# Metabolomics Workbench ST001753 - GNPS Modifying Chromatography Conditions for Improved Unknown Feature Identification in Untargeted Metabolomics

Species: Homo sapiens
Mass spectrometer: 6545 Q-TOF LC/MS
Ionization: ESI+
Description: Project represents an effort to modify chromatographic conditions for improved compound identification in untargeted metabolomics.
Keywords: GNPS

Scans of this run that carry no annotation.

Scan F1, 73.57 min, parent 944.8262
m=46.065;h=100, m=599.502;h=7, m=881.755;h=14, m=944.823;h=39

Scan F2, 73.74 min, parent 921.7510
m=639.494;h=1, m=921.753;h=100

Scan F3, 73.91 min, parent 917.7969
m=261.221;h=16, m=262.223;h=5, m=339.288;h=4, m=575.503;h=4, m=598.491;h=4, m=599.502;h=13, m=600.505;h=27, m=601.514;h=4, m=602.522;h=5, m=603.535;h=8, m=604.537;h=18, m=864.749;h=7, m=882.761;h=100, m=883.765;h=11

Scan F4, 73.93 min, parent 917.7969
m=46.065;h=4, m=243.210;h=3, m=261.220;h=13, m=262.224;h=8, m=599.499;h=17, m=600.505;h=31, m=601.514;h=4, m=602.518;h=4, m=603.531;h=9, m=604.537;h=17, m=864.749;h=12, m=882.760;h=100, m=883.762;h=13

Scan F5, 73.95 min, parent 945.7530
m=46.065;h=17, m=74.096;h=1, m=261.217;h=1, m=600.504;h=1, m=603.535;h=1, m=882.758;h=2, m=927.824;h=1, m=945.749;h=100

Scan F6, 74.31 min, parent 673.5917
m=69.070;h=3, m=81.070;h=4, m=97.101;h=4, m=121.101;h=5, m=135.117;h=5, m=147.115;h=6, m=161.131;h=10, m=165.164;h=3, m=175.146;h=5, m=219.211;h=3, m=243.210;h=3, m=305.246;h=21, m=306.247;h=4, m=367.332;h=5, m=369.350;h=100, m=370.353;h=9, m=673.592;h=15

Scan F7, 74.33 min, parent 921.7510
m=46.065;h=1, m=921.749;h=100

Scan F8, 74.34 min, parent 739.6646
m=57.070;h=3, m=183.172;h=3, m=439.377;h=30, m=440.380;h=50, m=466.394;h=4, m=467.408;h=6, m=468.412;h=9, m=493.426;h=7, m=494.426;h=19, m=496.442;h=4, m=521.455;h=39, m=522.459;h=100, m=523.462;h=7, m=549.486;h=3, m=550.490;h=12, m=739.662;h=11

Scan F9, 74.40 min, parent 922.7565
m=46.065;h=1, m=201.095;h=1, m=603.535;h=1, m=638.484;h=1, m=922.753;h=100

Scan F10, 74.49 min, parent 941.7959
m=46.066;h=35, m=285.221;h=10, m=286.220;h=5, m=311.236;h=13, m=312.237;h=6, m=577.514;h=10, m=578.519;h=22, m=601.513;h=5, m=602.521;h=5, m=603.531;h=20, m=604.537;h=35, m=623.505;h=9, m=624.506;h=19, m=649.514;h=5, m=650.518;h=15, m=906.762;h=100, m=907.762;h=19, m=941.784;h=33

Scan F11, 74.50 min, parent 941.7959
m=46.066;h=38, m=285.217;h=12, m=293.226;h=6, m=311.237;h=22, m=312.239;h=15, m=339.289;h=7, m=577.519;h=18, m=578.520;h=17, m=603.532;h=24, m=604.535;h=36, m=615.492;h=5, m=623.496;h=16, m=624.507;h=22, m=649.517;h=6, m=650.524;h=24, m=906.760;h=100, m=907.761;h=22, m=941.798;h=34

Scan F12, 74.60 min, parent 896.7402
m=99.078;h=5, m=121.101;h=8, m=149.130;h=6, m=161.131;h=6, m=162.137;h=6, m=179.142;h=23, m=259.203;h=6, m=277.215;h=81, m=278.219;h=52, m=601.519;h=32, m=602.521;h=100, m=603.526;h=8, m=613.482;h=43, m=614.485;h=89, m=615.494;h=32, m=616.498;h=79, m=617.507;h=8, m=896.737;h=88

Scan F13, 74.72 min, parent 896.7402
m=79.053;h=6, m=81.070;h=4, m=95.085;h=4, m=119.084;h=5, m=179.143;h=17, m=180.146;h=8, m=277.214;h=50, m=278.216;h=27, m=601.519;h=31, m=602.521;h=100, m=603.532;h=9, m=613.481;h=37, m=614.484;h=92, m=615.497;h=37, m=616.499;h=86, m=617.499;h=7, m=623.499;h=5, m=896.737;h=69

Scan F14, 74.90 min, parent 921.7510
m=46.066;h=2, m=100.111;h=1, m=239.272;h=1, m=321.924;h=1, m=403.427;h=1, m=603.537;h=1, m=639.496;h=1, m=921.748;h=100

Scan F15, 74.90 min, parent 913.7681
m=179.140;h=5, m=277.215;h=68, m=278.219;h=28, m=283.018;h=7, m=577.518;h=21, m=597.482;h=10, m=601.516;h=29, m=602.519;h=81, m=603.521;h=6, m=613.481;h=44, m=614.484;h=81, m=615.494;h=36, m=616.501;h=71, m=617.502;h=5, m=623.487;h=5, m=879.745;h=14, m=896.739;h=100, m=897.740;h=14

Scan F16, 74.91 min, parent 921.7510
m=46.065;h=3, m=637.484;h=1, m=824.570;h=1, m=921.748;h=100

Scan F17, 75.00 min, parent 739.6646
m=84.088;h=6, m=439.377;h=53, m=440.381;h=74, m=441.386;h=10, m=465.392;h=48, m=466.395;h=100, m=467.402;h=7, m=468.407;h=10, m=494.422;h=13, m=522.460;h=13, m=524.471;h=13, m=550.492;h=9, m=551.497;h=9, m=552.502;h=7, m=577.511;h=9, m=577.531;h=7, m=578.521;h=59, m=739.661;h=20

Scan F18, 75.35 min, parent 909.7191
m=46.065;h=1, m=95.086;h=1, m=200.949;h=1, m=231.246;h=1, m=283.014;h=3, m=315.190;h=1, m=331.219;h=1, m=333.195;h=1, m=598.484;h=2, m=611.464;h=1, m=612.457;h=1, m=627.450;h=1, m=639.484;h=1, m=649.518;h=2, m=848.712;h=1, m=891.701;h=1, m=893.720;h=1, m=909.719;h=100

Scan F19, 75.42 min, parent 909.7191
m=47.069;h=1, m=59.074;h=1, m=71.084;h=1, m=90.976;h=1, m=136.045;h=2, m=147.118;h=2, m=261.253;h=1, m=283.017;h=3, m=333.201;h=1, m=577.513;h=1, m=594.465;h=1, m=615.497;h=2, m=627.449;h=1, m=649.511;h=1, m=681.553;h=1, m=891.703;h=3, m=892.703;h=1, m=909.717;h=100

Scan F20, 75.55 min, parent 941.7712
m=46.065;h=28, m=143.082;h=4, m=149.132;h=5, m=188.150;h=5, m=267.206;h=7, m=268.211;h=6, m=285.219;h=27, m=286.222;h=7, m=339.285;h=7, m=578.524;h=9, m=599.500;h=5, m=603.531;h=30, m=604.534;h=36, m=623.502;h=10, m=624.502;h=14, m=625.503;h=5, m=906.759;h=100, m=907.773;h=13

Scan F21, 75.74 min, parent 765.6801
m=46.065;h=10, m=465.390;h=43, m=466.397;h=100, m=467.405;h=39, m=468.412;h=39, m=492.408;h=10, m=493.424;h=45, m=494.429;h=75, m=519.439;h=22, m=520.442;h=49, m=521.450;h=17, m=522.458;h=52, m=547.473;h=30, m=548.473;h=83, m=549.474;h=7, m=575.495;h=12, m=576.506;h=41, m=765.675;h=54

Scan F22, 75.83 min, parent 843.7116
m=46.065;h=100, m=184.071;h=5, m=205.086;h=5, m=206.018;h=7, m=293.206;h=4, m=551.494;h=3, m=841.712;h=4

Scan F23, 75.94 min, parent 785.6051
m=86.057;h=4, m=111.044;h=4, m=121.050;h=3, m=177.165;h=2, m=184.072;h=20, m=185.077;h=2, m=282.278;h=1, m=377.919;h=1, m=401.218;h=1, m=418.865;h=2, m=467.278;h=2, m=512.823;h=2, m=649.518;h=2, m=751.358;h=1, m=753.352;h=1, m=754.424;h=1, m=785.604;h=100

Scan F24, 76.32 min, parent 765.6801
m=263.235;h=7, m=264.239;h=7, m=465.391;h=16, m=466.397;h=22, m=467.409;h=74, m=468.411;h=100, m=469.419;h=5, m=491.407;h=57, m=492.412;h=95, m=493.414;h=9, m=519.438;h=11, m=520.445;h=11, m=548.474;h=10, m=575.503;h=21, m=576.506;h=72, m=577.510;h=8, m=578.525;h=7, m=765.677;h=34

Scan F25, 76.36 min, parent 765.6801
m=95.085;h=7, m=263.236;h=7, m=264.238;h=10, m=465.391;h=19, m=466.396;h=29, m=467.408;h=67, m=468.412;h=100, m=491.408;h=51, m=492.411;h=95, m=519.440;h=11, m=520.444;h=17, m=548.473;h=17, m=550.490;h=7, m=575.501;h=23, m=576.506;h=77, m=577.509;h=9, m=578.519;h=9, m=765.677;h=43

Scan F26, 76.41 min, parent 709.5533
m=46.066;h=7, m=83.083;h=1, m=135.114;h=1, m=145.103;h=1, m=341.208;h=11, m=342.212;h=1, m=369.345;h=2, m=426.160;h=1, m=602.330;h=1, m=664.458;h=1, m=709.552;h=100

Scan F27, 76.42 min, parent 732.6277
m=46.065;h=100, m=184.073;h=4, m=301.214;h=4, m=319.225;h=9, m=369.350;h=29, m=732.619;h=16

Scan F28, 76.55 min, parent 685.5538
m=51.032;h=1, m=185.134;h=1, m=201.111;h=1, m=317.106;h=1, m=317.207;h=14, m=612.818;h=1, m=685.552;h=100

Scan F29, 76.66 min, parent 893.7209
m=46.066;h=3, m=47.068;h=1, m=151.075;h=1, m=230.249;h=1, m=261.220;h=1, m=294.285;h=1, m=300.038;h=1, m=317.206;h=1, m=342.309;h=1, m=476.128;h=1, m=575.510;h=1, m=577.514;h=1, m=601.527;h=1, m=602.518;h=1, m=637.484;h=1, m=638.477;h=1, m=858.761;h=1, m=893.716;h=100

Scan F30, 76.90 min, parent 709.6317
m=46.065;h=100, m=47.069;h=3, m=295.225;h=6, m=341.206;h=4, m=369.351;h=9, m=370.355;h=16, m=709.628;h=12

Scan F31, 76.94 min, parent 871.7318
m=82.072;h=6, m=121.100;h=15, m=135.116;h=6, m=158.963;h=4, m=179.142;h=52, m=221.152;h=5, m=259.203;h=5, m=277.215;h=93, m=278.221;h=16, m=577.519;h=100, m=578.516;h=11, m=589.480;h=74, m=590.483;h=12, m=615.497;h=57, m=616.499;h=17, m=804.547;h=8, m=837.524;h=5, m=871.723;h=65

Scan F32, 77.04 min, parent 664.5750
m=69.070;h=4, m=97.098;h=6, m=98.103;h=4, m=135.116;h=12, m=149.130;h=7, m=150.134;h=5, m=161.132;h=10, m=162.136;h=5, m=165.159;h=5, m=243.209;h=9, m=260.245;h=5, m=277.214;h=27, m=278.217;h=26, m=295.226;h=12, m=296.230;h=13, m=369.351;h=52, m=370.352;h=100, m=371.356;h=14

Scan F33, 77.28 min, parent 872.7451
m=83.082;h=4, m=100.112;h=100, m=150.135;h=3, m=179.142;h=13, m=277.215;h=26, m=278.218;h=24, m=577.517;h=16, m=578.519;h=34, m=579.529;h=5, m=589.481;h=21, m=590.485;h=24, m=615.496;h=16, m=616.500;h=40, m=804.540;h=4, m=805.526;h=3, m=872.735;h=19

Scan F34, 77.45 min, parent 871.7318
m=100.112;h=22, m=109.100;h=3, m=135.116;h=3, m=179.143;h=11, m=277.214;h=76, m=351.253;h=4, m=577.517;h=86, m=578.521;h=14, m=587.461;h=3, m=589.481;h=60, m=590.484;h=5, m=615.495;h=100, m=616.498;h=17, m=871.722;h=60

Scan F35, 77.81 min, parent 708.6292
m=46.065;h=100, m=295.224;h=9, m=369.351;h=15, m=708.630;h=4

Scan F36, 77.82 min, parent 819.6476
m=46.066;h=46, m=47.069;h=2, m=819.644;h=100

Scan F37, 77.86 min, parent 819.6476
m=41.038;h=1, m=46.065;h=40, m=47.067;h=3, m=57.069;h=1, m=86.061;h=2, m=527.880;h=2, m=819.646;h=100

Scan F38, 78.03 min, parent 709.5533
m=46.066;h=34, m=47.069;h=1, m=57.071;h=1, m=71.084;h=1, m=83.085;h=1, m=93.069;h=1, m=135.118;h=2, m=176.152;h=1, m=278.212;h=1, m=341.208;h=9, m=369.347;h=2, m=370.352;h=4, m=664.445;h=1, m=709.551;h=100

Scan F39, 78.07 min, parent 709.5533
m=46.065;h=15, m=167.172;h=1, m=230.164;h=1, m=241.083;h=1, m=262.912;h=1, m=278.215;h=1, m=280.893;h=1, m=295.221;h=1, m=296.231;h=1, m=301.214;h=1, m=340.292;h=1, m=341.207;h=14, m=369.351;h=6, m=370.352;h=2, m=404.911;h=1, m=411.296;h=1, m=709.552;h=100

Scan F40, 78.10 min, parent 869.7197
m=46.065;h=16, m=47.062;h=1, m=126.101;h=1, m=151.109;h=1, m=319.221;h=1, m=441.338;h=1, m=577.519;h=1, m=589.475;h=1, m=597.487;h=1, m=599.502;h=1, m=603.532;h=1, m=613.482;h=2, m=614.477;h=1, m=765.391;h=1, m=852.703;h=1, m=869.715;h=100

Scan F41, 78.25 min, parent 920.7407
m=46.065;h=2, m=67.055;h=1, m=74.097;h=1, m=114.066;h=1, m=127.033;h=1, m=255.171;h=1, m=317.205;h=1, m=318.213;h=1, m=601.502;h=1, m=603.528;h=2, m=607.557;h=1, m=638.483;h=1, m=885.773;h=1, m=920.736;h=100

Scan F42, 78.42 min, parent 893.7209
m=46.065;h=15, m=57.034;h=1, m=85.102;h=2, m=226.951;h=1, m=271.205;h=2, m=273.183;h=1, m=317.200;h=2, m=387.717;h=1, m=469.359;h=1, m=495.838;h=1, m=577.515;h=1, m=578.501;h=1, m=592.504;h=1, m=611.458;h=3, m=858.752;h=1, m=862.220;h=2, m=871.456;h=1, m=893.718;h=100

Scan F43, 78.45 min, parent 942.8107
m=46.065;h=100, m=183.118;h=5, m=268.215;h=6, m=277.215;h=16, m=285.223;h=11, m=337.295;h=6, m=603.534;h=31, m=605.551;h=41, m=606.550;h=6, m=615.497;h=32, m=616.491;h=6, m=623.503;h=9, m=625.514;h=8, m=897.753;h=10, m=898.748;h=7, m=907.777;h=18, m=908.774;h=8, m=942.806;h=68

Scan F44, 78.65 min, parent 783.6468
m=60.081;h=3, m=61.084;h=2, m=86.095;h=3, m=121.050;h=4, m=184.072;h=11, m=185.074;h=3, m=186.223;h=2, m=479.411;h=2, m=496.601;h=1, m=575.506;h=2, m=577.525;h=1, m=603.596;h=1, m=621.602;h=2, m=663.443;h=2, m=708.880;h=1, m=750.529;h=1, m=753.546;h=2, m=783.645;h=100

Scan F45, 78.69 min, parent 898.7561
m=75.098;h=10, m=93.069;h=6, m=100.110;h=10, m=109.102;h=13, m=151.110;h=6, m=179.143;h=15, m=277.215;h=68, m=278.219;h=12, m=366.312;h=6, m=603.526;h=25, m=604.532;h=77, m=615.328;h=6, m=615.495;h=83, m=616.503;h=100, m=617.503;h=12, m=628.536;h=6, m=830.577;h=10, m=898.746;h=93

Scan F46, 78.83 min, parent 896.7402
m=46.065;h=2, m=74.095;h=3, m=81.068;h=1, m=163.149;h=1, m=179.140;h=2, m=277.216;h=5, m=283.017;h=1, m=306.248;h=1, m=351.256;h=1, m=477.437;h=1, m=488.866;h=1, m=579.521;h=1, m=603.530;h=7, m=613.481;h=1, m=614.468;h=1, m=615.496;h=12, m=640.493;h=1, m=896.736;h=100

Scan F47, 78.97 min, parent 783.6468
m=60.082;h=6, m=73.028;h=1, m=121.049;h=2, m=183.172;h=2, m=184.072;h=8, m=185.074;h=2, m=401.213;h=1, m=486.765;h=1, m=501.384;h=1, m=532.229;h=1, m=555.438;h=1, m=607.396;h=1, m=663.440;h=3, m=725.491;h=1, m=742.017;h=1, m=750.325;h=1, m=756.583;h=2, m=783.646;h=100

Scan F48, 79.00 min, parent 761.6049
m=83.082;h=1, m=100.111;h=3, m=135.114;h=2, m=184.073;h=13, m=185.052;h=1, m=185.075;h=4, m=336.921;h=1, m=350.670;h=1, m=352.187;h=1, m=420.883;h=1, m=421.910;h=1, m=423.051;h=1, m=609.506;h=1, m=648.119;h=2, m=678.465;h=1, m=745.864;h=1, m=756.399;h=1, m=761.602;h=100

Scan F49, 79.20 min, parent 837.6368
m=46.065;h=1, m=74.096;h=1, m=193.120;h=1, m=274.169;h=1, m=362.911;h=1, m=421.273;h=1, m=430.918;h=1, m=566.886;h=1, m=577.510;h=1, m=684.275;h=1, m=714.100;h=2, m=776.533;h=1, m=778.591;h=1, m=803.530;h=2, m=814.517;h=1, m=837.634;h=100

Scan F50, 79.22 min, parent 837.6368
m=114.063;h=2, m=128.105;h=3, m=184.073;h=2, m=307.293;h=2, m=430.913;h=2, m=523.462;h=1, m=577.510;h=1, m=666.481;h=1, m=741.398;h=1, m=742.035;h=1, m=778.632;h=1, m=789.966;h=3, m=803.426;h=2, m=806.513;h=1, m=821.040;h=2, m=822.599;h=3, m=823.154;h=2, m=837.636;h=100

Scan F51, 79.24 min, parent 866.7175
m=46.066;h=7, m=161.131;h=10, m=178.164;h=7, m=217.192;h=5, m=261.219;h=6, m=311.263;h=7, m=337.273;h=9, m=569.449;h=43, m=570.453;h=9, m=571.468;h=74, m=572.467;h=6, m=595.471;h=35, m=596.470;h=8, m=597.486;h=28, m=831.689;h=9, m=849.697;h=42, m=850.692;h=9, m=866.710;h=100

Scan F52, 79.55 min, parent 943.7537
m=46.065;h=71, m=88.110;h=28, m=192.002;h=17, m=267.208;h=14, m=286.218;h=22, m=341.206;h=42, m=342.246;h=20, m=367.216;h=22, m=604.534;h=35, m=606.552;h=85, m=614.487;h=19, m=616.490;h=22, m=623.502;h=36, m=625.523;h=16, m=796.658;h=21, m=808.570;h=14, m=908.770;h=100, m=909.780;h=26

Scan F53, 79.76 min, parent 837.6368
m=86.060;h=1, m=128.108;h=1, m=133.099;h=1, m=279.235;h=1, m=582.421;h=1, m=594.581;h=1, m=659.264;h=1, m=778.539;h=1, m=790.636;h=1, m=801.587;h=1, m=803.909;h=1, m=837.637;h=100

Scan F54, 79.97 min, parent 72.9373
m=41.040;h=6, m=42.035;h=9, m=45.034;h=47, m=55.934;h=40, m=57.058;h=24, m=72.937;h=100

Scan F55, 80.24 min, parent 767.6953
m=69.069;h=4, m=81.070;h=4, m=266.253;h=3, m=467.408;h=50, m=468.411;h=73, m=493.421;h=12, m=494.428;h=21, m=495.441;h=15, m=496.443;h=37, m=521.454;h=37, m=522.460;h=93, m=523.459;h=10, m=549.489;h=27, m=550.491;h=100, m=551.490;h=8, m=578.520;h=7, m=767.694;h=24

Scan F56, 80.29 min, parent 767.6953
m=85.102;h=7, m=467.408;h=41, m=468.411;h=71, m=469.412;h=7, m=493.423;h=14, m=494.429;h=33, m=495.438;h=20, m=496.443;h=26, m=521.456;h=40, m=522.458;h=100, m=523.460;h=10, m=524.477;h=3, m=549.487;h=40, m=550.491;h=95, m=551.493;h=7, m=578.525;h=9, m=767.691;h=27

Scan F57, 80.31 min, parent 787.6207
m=184.072;h=12, m=185.075;h=5, m=250.301;h=2, m=261.094;h=1, m=336.920;h=2, m=362.921;h=1, m=462.264;h=2, m=586.839;h=1, m=587.492;h=1, m=611.545;h=2, m=650.497;h=1, m=686.459;h=1, m=726.401;h=1, m=743.128;h=2, m=785.815;h=1, m=787.618;h=100

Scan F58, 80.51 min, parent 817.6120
m=177.161;h=2, m=244.210;h=2, m=261.220;h=5, m=517.427;h=3, m=518.431;h=5, m=519.441;h=2, m=520.443;h=3, m=521.456;h=9, m=522.460;h=8, m=543.442;h=2, m=544.444;h=5, m=546.459;h=2, m=548.468;h=3, m=573.480;h=2, m=574.491;h=2, m=600.505;h=2, m=602.522;h=2, m=817.609;h=100

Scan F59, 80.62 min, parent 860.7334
m=74.095;h=7, m=100.112;h=13, m=189.162;h=4, m=277.210;h=7, m=283.020;h=3, m=442.291;h=4, m=547.470;h=6, m=549.486;h=100, m=550.486;h=19, m=561.449;h=5, m=575.308;h=5, m=577.516;h=12, m=583.252;h=4, m=587.466;h=5, m=589.489;h=3, m=601.430;h=4, m=843.705;h=6, m=844.701;h=6

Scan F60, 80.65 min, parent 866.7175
m=95.082;h=26, m=161.131;h=28, m=201.163;h=66, m=226.952;h=30, m=269.221;h=37, m=337.273;h=26, m=375.885;h=41, m=545.454;h=100, m=546.466;h=39, m=547.472;h=68, m=569.450;h=65, m=571.469;h=68, m=573.479;h=56, m=595.463;h=27, m=597.485;h=26, m=599.503;h=59, m=849.693;h=79, m=850.696;h=47

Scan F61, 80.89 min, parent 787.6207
m=184.072;h=14, m=184.837;h=1, m=185.076;h=4, m=216.067;h=1, m=343.185;h=1, m=353.941;h=2, m=400.901;h=3, m=417.290;h=2, m=440.088;h=1, m=441.287;h=1, m=513.337;h=2, m=674.459;h=1, m=684.566;h=1, m=695.171;h=2, m=754.054;h=2, m=755.880;h=1, m=771.501;h=2, m=787.618;h=100

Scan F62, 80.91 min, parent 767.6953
m=95.085;h=6, m=466.399;h=5, m=467.408;h=66, m=468.413;h=100, m=493.424;h=52, m=494.428;h=84, m=495.438;h=16, m=496.443;h=15, m=521.456;h=18, m=522.462;h=33, m=523.466;h=4, m=524.478;h=9, m=549.484;h=12, m=550.489;h=22, m=577.520;h=18, m=578.521;h=55, m=579.525;h=5, m=767.693;h=34

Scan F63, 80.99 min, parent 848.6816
m=100.075;h=1, m=100.112;h=21, m=101.114;h=1, m=121.101;h=1, m=124.118;h=1, m=186.220;h=1, m=427.878;h=1, m=567.428;h=1, m=575.499;h=1, m=622.488;h=1, m=780.544;h=5, m=781.553;h=3, m=848.680;h=100

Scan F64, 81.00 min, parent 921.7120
m=74.097;h=83, m=166.028;h=76, m=267.261;h=77, m=319.216;h=87, m=603.530;h=99, m=641.454;h=100, m=677.976;h=93

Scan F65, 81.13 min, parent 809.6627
m=60.055;h=2, m=60.080;h=3, m=86.097;h=2, m=146.155;h=2, m=184.072;h=4, m=453.038;h=2, m=527.403;h=1, m=529.417;h=2, m=541.423;h=1, m=549.177;h=1, m=600.504;h=2, m=611.589;h=1, m=750.416;h=1, m=751.522;h=2, m=764.900;h=1, m=791.487;h=1, m=792.669;h=1, m=809.662;h=100

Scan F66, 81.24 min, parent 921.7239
m=46.065;h=100, m=90.975;h=7, m=292.195;h=7, m=319.224;h=11, m=594.914;h=7, m=604.533;h=7, m=619.458;h=6, m=621.515;h=9, m=639.502;h=5, m=641.494;h=6, m=643.461;h=5, m=790.002;h=5, m=906.870;h=6

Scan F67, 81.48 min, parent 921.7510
m=46.065;h=100, m=47.069;h=3, m=604.528;h=3, m=639.486;h=5

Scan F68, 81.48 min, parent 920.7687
m=46.065;h=100

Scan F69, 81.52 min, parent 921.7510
m=46.066;h=37, m=921.739;h=100

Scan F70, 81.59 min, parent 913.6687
m=46.063;h=1, m=137.052;h=2, m=199.149;h=1, m=226.952;h=4, m=267.149;h=2, m=363.910;h=3, m=558.851;h=1, m=575.514;h=2, m=603.535;h=1, m=754.560;h=1, m=780.523;h=1, m=838.020;h=1, m=867.671;h=1, m=878.754;h=1, m=879.161;h=2, m=880.492;h=1, m=906.829;h=1, m=913.668;h=100

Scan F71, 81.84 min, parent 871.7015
m=46.065;h=100, m=47.068;h=4, m=74.095;h=5

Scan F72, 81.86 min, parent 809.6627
m=85.101;h=1, m=135.114;h=2, m=184.069;h=3, m=265.269;h=1, m=465.235;h=2, m=515.363;h=1, m=529.411;h=1, m=531.446;h=1, m=553.429;h=2, m=731.247;h=1, m=750.510;h=2, m=750.578;h=1, m=750.666;h=1, m=751.525;h=1, m=778.240;h=2, m=780.617;h=1, m=792.588;h=1, m=809.661;h=100

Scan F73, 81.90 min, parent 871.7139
m=46.065;h=100, m=47.069;h=6, m=74.096;h=4, m=804.545;h=4

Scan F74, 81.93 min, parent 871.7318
m=46.065;h=100, m=47.070;h=7
